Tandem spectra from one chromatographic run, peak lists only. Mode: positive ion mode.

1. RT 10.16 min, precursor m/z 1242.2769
86.097: 352
90.977: 47
98.105: 193
146.982: 1000
184.073: 45
216.924: 54
226.952: 232
242.926: 52
417.929: 51
571.472: 377
597.482: 70
627.540: 52
695.461: 66
754.539: 53
895.793: 45

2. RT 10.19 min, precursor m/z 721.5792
59.061: 70
90.977: 79
146.982: 86
158.964: 68
184.074: 777
185.077: 48
226.952: 49
397.275: 1000
398.279: 169
721.578: 54

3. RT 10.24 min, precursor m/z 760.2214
86.097: 54
91.058: 97
114.074: 49
167.056: 126
184.074: 1000
185.077: 143
225.043: 48
239.095: 68
299.062: 172
300.062: 87
301.059: 44
359.028: 79
360.029: 56

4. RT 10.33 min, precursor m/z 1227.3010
86.097: 69
91.058: 87
114.073: 58
146.982: 206
167.055: 62
285.009: 47
287.008: 57
299.061: 56
300.064: 34
301.061: 67
355.072: 34
356.071: 37
357.067: 64
358.070: 36
359.029: 43
360.029: 46
361.027: 100
362.026: 54
363.026: 29
571.472: 43
597.485: 34
1227.300: 1000

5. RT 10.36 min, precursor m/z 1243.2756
86.097: 298
90.978: 42
98.107: 344
146.982: 1000
158.964: 46
162.956: 100
184.073: 44
226.952: 136
549.486: 54
571.469: 251
572.474: 57
597.484: 61
695.460: 92
754.535: 63

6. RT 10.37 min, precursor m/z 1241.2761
86.097: 297
90.977: 101
98.107: 43
146.982: 1000
162.956: 138
184.074: 48
226.952: 166
545.454: 55
549.489: 64
571.469: 285
572.472: 64
597.487: 149
627.524: 53
695.462: 56
721.479: 47
754.536: 125

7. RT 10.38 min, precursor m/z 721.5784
90.977: 54
98.109: 70
146.982: 63
184.074: 510
397.275: 1000
398.278: 149
721.585: 44

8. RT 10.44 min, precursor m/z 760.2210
86.097: 55
91.058: 71
167.056: 94
184.074: 1000
185.077: 138
239.095: 54
299.062: 112
300.062: 66
359.029: 55
360.029: 42

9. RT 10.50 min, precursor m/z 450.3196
80.949: 72
90.977: 168
96.922: 71
106.951: 48
158.965: 46
308.808: 154
318.793: 60
326.819: 131
334.806: 96
336.803: 223
349.834: 109
357.297: 72
358.308: 1000
359.312: 233
359.819: 105
360.324: 322
361.326: 63
381.803: 59
403.304: 53
404.315: 663
405.317: 143
450.322: 550

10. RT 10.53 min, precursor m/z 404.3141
80.949: 79
90.977: 184
112.087: 48
116.053: 58
132.987: 76
148.087: 54
184.889: 47
187.098: 46
200.863: 54
267.060: 47
285.814: 105
309.816: 89
318.792: 168
328.014: 372
336.803: 500
350.819: 45
354.813: 68
358.308: 1000
359.311: 194
359.818: 340
360.323: 160
404.319: 187

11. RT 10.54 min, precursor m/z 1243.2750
86.097: 414
90.977: 92
98.106: 316
136.160: 45
146.982: 1000
155.070: 45
158.964: 94
162.956: 76
188.008: 62
216.923: 48
226.951: 209
355.106: 46
417.926: 55
549.488: 58
571.468: 383
572.472: 85
597.484: 55
611.965: 42
622.139: 42
695.456: 189
750.614: 48
754.535: 72

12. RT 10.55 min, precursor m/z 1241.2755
86.097: 239
90.977: 54
98.106: 58
104.108: 44
146.982: 1000
155.070: 55
162.956: 64
226.952: 153
417.932: 44
549.491: 72
571.472: 263
597.491: 60
625.803: 44
695.462: 53
754.535: 53
755.535: 72
1077.829: 41

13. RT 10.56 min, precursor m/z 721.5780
59.061: 50
90.977: 45
98.106: 94
184.074: 439
347.292: 42
397.275: 1000
398.278: 166
721.573: 60

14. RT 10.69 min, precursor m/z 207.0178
112.087: 47
115.964: 1000
124.087: 45
129.980: 55
133.975: 778
148.087: 58
150.103: 45
156.991: 290
165.113: 75
165.991: 58
184.002: 216
189.114: 59
207.018: 53

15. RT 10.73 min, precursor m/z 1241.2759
86.097: 324
90.977: 202
96.922: 64
98.106: 70
118.867: 40
132.987: 72
146.982: 1000
158.964: 64
162.956: 80
216.923: 60
226.952: 281
232.896: 49
235.078: 48
293.012: 52
549.489: 77
571.473: 368
597.475: 54
754.527: 57

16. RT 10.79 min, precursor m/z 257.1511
95.061: 417
97.077: 362
109.076: 419
110.072: 667
120.987: 636
122.071: 472
134.071: 477
136.087: 484
137.082: 374
148.087: 524
149.082: 578
163.098: 390
173.082: 499
174.102: 409
175.098: 881
176.093: 498
199.098: 404
214.109: 846
215.104: 688
215.129: 530
216.126: 704
257.153: 1000

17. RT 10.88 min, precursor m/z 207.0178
115.964: 1000
124.087: 41
129.980: 50
133.975: 760
148.087: 52
156.991: 274
165.113: 62
165.991: 59
184.002: 216
189.114: 47
207.018: 43

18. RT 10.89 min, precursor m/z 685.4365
73.047: 53
90.977: 84
91.058: 562
114.074: 265
167.056: 345
223.064: 61
225.043: 285
226.043: 51
226.952: 53
239.095: 417
240.096: 82
285.010: 155
299.062: 185
300.064: 52
303.020: 69
355.070: 146
356.071: 61
359.029: 838
360.029: 279
361.027: 145
418.996: 83
685.436: 1000

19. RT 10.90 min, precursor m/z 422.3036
69.075: 421
71.983: 62
80.948: 688
82.946: 124
90.977: 1000
98.108: 105
110.073: 76
129.075: 59
138.102: 81
148.087: 60
158.964: 534
161.019: 100
216.923: 95
218.920: 95
262.080: 82
264.185: 64
264.873: 67
282.883: 82
295.151: 67
375.309: 436
376.316: 311
422.307: 84

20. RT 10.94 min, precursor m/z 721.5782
58.066: 72
59.061: 96
86.097: 47
90.977: 87
98.107: 50
158.964: 64
184.074: 1000
185.078: 56
226.952: 62
397.275: 700
398.279: 109
721.582: 44

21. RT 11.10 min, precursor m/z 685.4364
90.977: 69
91.058: 543
114.074: 256
167.056: 340
221.085: 57
223.063: 47
225.043: 254
226.044: 60
239.095: 398
240.096: 83
285.010: 156
286.010: 47
299.062: 171
303.021: 50
342.998: 52
355.070: 140
356.070: 70
359.029: 797
360.029: 291
361.027: 128
418.995: 70
685.436: 1000

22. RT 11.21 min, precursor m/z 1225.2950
91.058: 576
114.074: 229
167.056: 411
223.064: 114
225.043: 177
239.095: 174
285.010: 468
286.010: 225
287.008: 258
299.062: 558
300.062: 312
301.059: 342
303.021: 153
355.070: 458
356.070: 330
357.068: 414
358.068: 162
359.028: 641
360.029: 452
361.026: 587
362.026: 201
1225.302: 1000

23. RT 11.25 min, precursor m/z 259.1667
109.076: 396
110.072: 540
111.092: 320
112.087: 460
122.071: 334
124.087: 363
136.087: 543
137.082: 322
148.087: 378
149.082: 412
150.102: 354
151.098: 544
162.103: 310
163.098: 331
175.098: 574
176.093: 332
177.114: 423
201.115: 330
216.125: 635
217.120: 516
242.141: 354
259.167: 1000

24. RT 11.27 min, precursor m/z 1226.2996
91.058: 275
114.074: 88
167.056: 159
225.043: 69
239.095: 65
285.009: 185
286.009: 112
287.007: 147
299.062: 228
300.063: 116
301.060: 150
302.059: 55
355.070: 193
356.071: 139
357.068: 215
358.068: 115
359.030: 226
360.028: 184
361.026: 252
362.027: 151
363.024: 61
1226.301: 1000

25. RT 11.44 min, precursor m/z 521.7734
80.949: 42
90.977: 218
96.922: 52
113.000: 46
158.964: 67
184.073: 42
252.268: 128
264.269: 1000
265.272: 292
282.279: 107
385.178: 83

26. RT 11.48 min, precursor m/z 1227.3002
91.058: 84
98.107: 52
114.074: 40
146.982: 42
167.056: 66
285.009: 63
286.011: 34
287.007: 54
299.061: 83
300.063: 48
301.059: 73
302.060: 35
355.069: 50
356.070: 59
357.068: 86
358.068: 47
359.030: 77
360.028: 66
361.026: 105
362.026: 54
363.024: 39
1227.301: 1000

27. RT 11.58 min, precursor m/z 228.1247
90.977: 1000
187.099: 80
188.093: 54
228.125: 164

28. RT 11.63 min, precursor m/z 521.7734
90.977: 183
96.923: 45
98.106: 47
158.964: 53
184.074: 54
252.269: 117
264.269: 1000
265.272: 257
282.279: 138
283.282: 42
299.061: 41
385.180: 84

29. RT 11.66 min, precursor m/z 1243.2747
86.097: 223
90.977: 120
98.107: 77
146.982: 1000
158.964: 126
162.957: 77
189.221: 55
216.923: 70
226.952: 270
545.855: 70
625.516: 86
678.317: 73
749.505: 75
1065.949: 75
1148.386: 76
1203.798: 71

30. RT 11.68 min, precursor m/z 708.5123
55.030: 67
73.029: 42
184.074: 184
439.204: 165
440.207: 58
495.266: 1000
496.270: 407
551.329: 457
552.332: 206
607.392: 93
608.395: 40

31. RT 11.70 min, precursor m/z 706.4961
55.030: 55
184.074: 411
439.204: 177
495.266: 1000
496.270: 218
551.329: 421
552.332: 120
607.391: 70

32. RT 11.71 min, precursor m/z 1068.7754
360.323: 1000
361.327: 137
406.329: 925
407.332: 135
685.435: 253
686.439: 76

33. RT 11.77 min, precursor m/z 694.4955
55.030: 65
184.074: 106
439.204: 163
495.266: 1000
496.270: 247
551.329: 491
552.333: 133
607.391: 98

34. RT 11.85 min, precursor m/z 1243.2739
86.097: 266
90.977: 47
98.105: 48
146.982: 1000
184.074: 42
226.951: 175
577.522: 54
599.500: 214
600.504: 64
603.534: 66
625.514: 180
626.517: 63
685.441: 74
723.499: 107
749.510: 43
782.571: 66
1030.346: 50

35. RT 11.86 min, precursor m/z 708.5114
55.030: 55
184.074: 51
439.204: 179
440.207: 52
495.266: 1000
496.270: 392
551.329: 431
552.333: 195
607.392: 74
608.393: 46

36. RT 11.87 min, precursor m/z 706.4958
55.030: 54
184.074: 392
439.204: 165
495.266: 1000
496.270: 217
551.329: 409
552.332: 106
607.392: 73

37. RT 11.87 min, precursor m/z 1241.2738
86.097: 371
90.977: 40
98.103: 118
98.110: 219
146.982: 1000
155.070: 44
162.956: 129
184.074: 51
188.009: 56
226.952: 124
244.917: 47
577.511: 53
599.500: 287
600.506: 61
625.518: 185
626.517: 44
685.433: 47
723.491: 41
749.517: 40
782.571: 60

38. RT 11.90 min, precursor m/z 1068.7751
146.982: 78
360.324: 1000
361.327: 146
406.329: 926
407.333: 140
685.436: 255
686.441: 81

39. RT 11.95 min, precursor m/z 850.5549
86.097: 248
146.982: 1000
188.008: 60
577.520: 198
578.524: 53
599.502: 350
600.506: 111
723.492: 48

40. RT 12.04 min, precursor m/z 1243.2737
86.097: 346
98.105: 140
146.982: 1000
162.956: 60
184.074: 69
188.008: 45
226.952: 129
577.519: 110
599.503: 274
600.504: 119
625.517: 155
626.517: 57
723.490: 121
782.563: 183
783.560: 64

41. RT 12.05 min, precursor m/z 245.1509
95.061: 205
107.967: 473
109.076: 286
110.072: 305
112.087: 252
122.071: 246
124.087: 211
134.071: 209
136.087: 365
137.082: 232
148.087: 222
151.098: 219
161.082: 270
162.102: 315
163.098: 402
175.098: 206
187.098: 344
202.109: 405
203.129: 391
204.124: 346
228.125: 267
245.154: 1000

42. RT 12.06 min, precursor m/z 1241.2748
86.097: 320
90.977: 43
98.104: 218
98.111: 94
146.982: 1000
162.956: 125
184.073: 62
226.951: 56
244.956: 53
417.927: 58
577.518: 60
599.501: 295
600.501: 132
603.531: 53
625.516: 170
723.485: 126
782.558: 112

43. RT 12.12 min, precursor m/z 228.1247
90.977: 1000
146.071: 40
147.067: 42
161.082: 48
186.077: 40
187.098: 93
188.093: 79
189.100: 41
200.093: 43
202.109: 52
228.125: 207

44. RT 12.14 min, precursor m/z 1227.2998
86.097: 100
91.058: 85
98.108: 44
114.074: 51
146.982: 352
167.057: 49
226.951: 74
287.009: 54
299.062: 64
300.064: 62
301.060: 84
355.072: 53
357.069: 73
358.071: 53
359.030: 69
360.029: 62
361.028: 129
362.029: 48
363.027: 46
599.504: 75
625.519: 49
1227.301: 1000

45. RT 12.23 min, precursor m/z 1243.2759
86.097: 267
98.107: 52
146.982: 1000
158.964: 51
162.956: 114
226.952: 136
577.518: 131
599.500: 243
600.509: 113
625.517: 57
723.490: 62
749.506: 66
782.562: 147
808.584: 42

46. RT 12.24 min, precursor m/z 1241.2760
86.097: 309
90.977: 61
98.108: 101
146.982: 1000
155.070: 41
158.965: 71
162.956: 107
188.009: 42
226.952: 122
467.257: 47
577.519: 124
599.503: 273
600.504: 116
625.517: 144
723.494: 110
724.495: 45
782.566: 135
783.567: 42
808.576: 50

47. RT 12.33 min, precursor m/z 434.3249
71.983: 147
80.949: 393
82.946: 245
90.977: 1000
95.061: 50
98.985: 99
107.968: 94
112.087: 103
158.964: 256
161.019: 277
162.998: 107
163.098: 46
184.890: 54
201.114: 51
213.012: 89
351.251: 107
388.280: 227
388.319: 892
388.358: 569
389.320: 217
389.361: 100
434.324: 279

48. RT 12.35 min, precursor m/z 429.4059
90.977: 865
91.058: 47
158.964: 1000
226.952: 268
321.315: 45
338.342: 94

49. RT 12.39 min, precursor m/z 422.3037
80.948: 497
82.946: 277
90.977: 1000
98.107: 211
101.901: 42
148.935: 44
158.964: 673
216.923: 160
218.920: 57
226.951: 87
264.871: 50
360.286: 75
362.303: 127
375.307: 168

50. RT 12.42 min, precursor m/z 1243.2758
86.097: 222
90.977: 262
98.105: 182
106.951: 236
122.925: 172
146.982: 979
158.964: 292
216.923: 151
226.952: 1000
232.896: 78
242.926: 521
243.941: 81
259.916: 58
362.926: 197
420.887: 72
430.915: 130
577.515: 122
599.500: 263
600.503: 65
625.515: 150
749.511: 71
782.563: 70

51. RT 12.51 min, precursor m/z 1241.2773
86.097: 219
90.977: 216
96.922: 158
106.951: 230
112.896: 235
122.925: 441
123.941: 79
139.915: 97
146.982: 1000
156.042: 156
158.964: 254
162.956: 212
174.938: 170
216.923: 164
226.952: 650
232.897: 349
242.925: 724
258.899: 241
259.916: 93
362.926: 242
599.499: 185
782.573: 76

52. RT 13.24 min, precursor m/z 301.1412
197.891: 213
206.888: 133
208.884: 145
215.902: 472
220.884: 57
224.898: 556
226.894: 96
235.870: 88
236.878: 80
238.916: 90
241.883: 112
247.914: 56
248.878: 114
251.884: 52
253.881: 1000
254.886: 164
255.882: 90
267.896: 134
276.898: 260
278.871: 49
294.884: 56
301.141: 134

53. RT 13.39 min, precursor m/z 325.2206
57.071: 91
71.086: 56
93.037: 104
98.985: 1000
149.023: 365
174.993: 126
253.881: 127
260.810: 152
261.818: 71
278.821: 562
279.825: 65
280.818: 187
292.837: 67
300.849: 194
301.839: 100
301.897: 73
302.902: 146

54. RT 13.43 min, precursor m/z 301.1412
197.891: 207
206.887: 89
208.884: 97
209.892: 51
215.902: 495
224.898: 488
225.885: 55
226.894: 80
229.919: 50
235.870: 135
236.878: 62
238.915: 78
241.882: 82
248.879: 83
251.885: 101
253.881: 1000
254.886: 152
255.881: 63
267.897: 159
276.898: 327
278.820: 53
301.140: 140

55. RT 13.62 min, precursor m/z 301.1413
149.941: 57
159.969: 59
197.891: 164
206.888: 150
208.884: 125
209.892: 85
215.902: 382
219.949: 57
224.898: 625
226.894: 71
235.870: 168
236.877: 73
238.914: 83
241.882: 77
248.879: 96
251.885: 158
253.881: 1000
254.887: 152
267.897: 222
276.899: 361
278.821: 72
301.141: 276

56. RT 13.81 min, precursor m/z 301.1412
159.969: 87
197.891: 151
206.888: 202
208.883: 148
209.891: 90
215.902: 375
219.948: 102
224.898: 766
225.886: 81
226.894: 104
235.871: 199
236.877: 92
238.915: 90
241.882: 83
248.879: 142
251.886: 175
253.881: 1000
254.887: 113
267.896: 279
276.899: 447
278.820: 117
301.141: 353

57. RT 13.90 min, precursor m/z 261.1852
57.071: 162
84.960: 55
131.975: 52
149.024: 113
205.123: 169
208.884: 129
213.889: 55
219.174: 64
224.878: 56
226.894: 165
231.900: 470
232.900: 99
236.878: 347
237.880: 80
237.908: 55
241.886: 134
243.882: 57
249.911: 102
251.861: 127
254.889: 86
255.919: 59
261.185: 1000

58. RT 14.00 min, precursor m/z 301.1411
98.105: 124
149.940: 168
159.970: 114
197.892: 181
206.888: 189
208.883: 143
209.890: 138
215.901: 474
219.947: 147
224.898: 792
225.886: 124
226.894: 126
235.871: 278
241.884: 110
248.879: 110
251.885: 289
253.881: 1000
254.885: 151
267.897: 332
276.898: 654
278.821: 226
301.141: 512

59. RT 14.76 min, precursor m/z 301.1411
98.109: 71
131.974: 108
149.940: 116
159.969: 142
206.888: 142
208.884: 101
215.900: 217
219.948: 105
224.877: 54
224.898: 1000
226.894: 118
235.870: 158
238.914: 96
248.880: 53
251.886: 134
253.881: 541
267.896: 187
276.899: 437
278.821: 225
278.871: 64
282.052: 53
301.141: 498

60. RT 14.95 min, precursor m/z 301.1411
98.107: 163
131.975: 115
149.940: 109
159.969: 128
206.887: 316
208.884: 140
215.901: 266
219.948: 142
224.877: 62
224.898: 1000
226.895: 106
235.871: 157
238.915: 151
241.884: 105
245.078: 60
248.879: 123
251.886: 140
253.881: 721
267.896: 234
276.899: 414
278.822: 329
301.140: 536

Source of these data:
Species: Mus musculus
Mass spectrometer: Q Exactive Plus
Strain: Neuro-2a
Treatment: imidacloprid
Material: cells
Dataset: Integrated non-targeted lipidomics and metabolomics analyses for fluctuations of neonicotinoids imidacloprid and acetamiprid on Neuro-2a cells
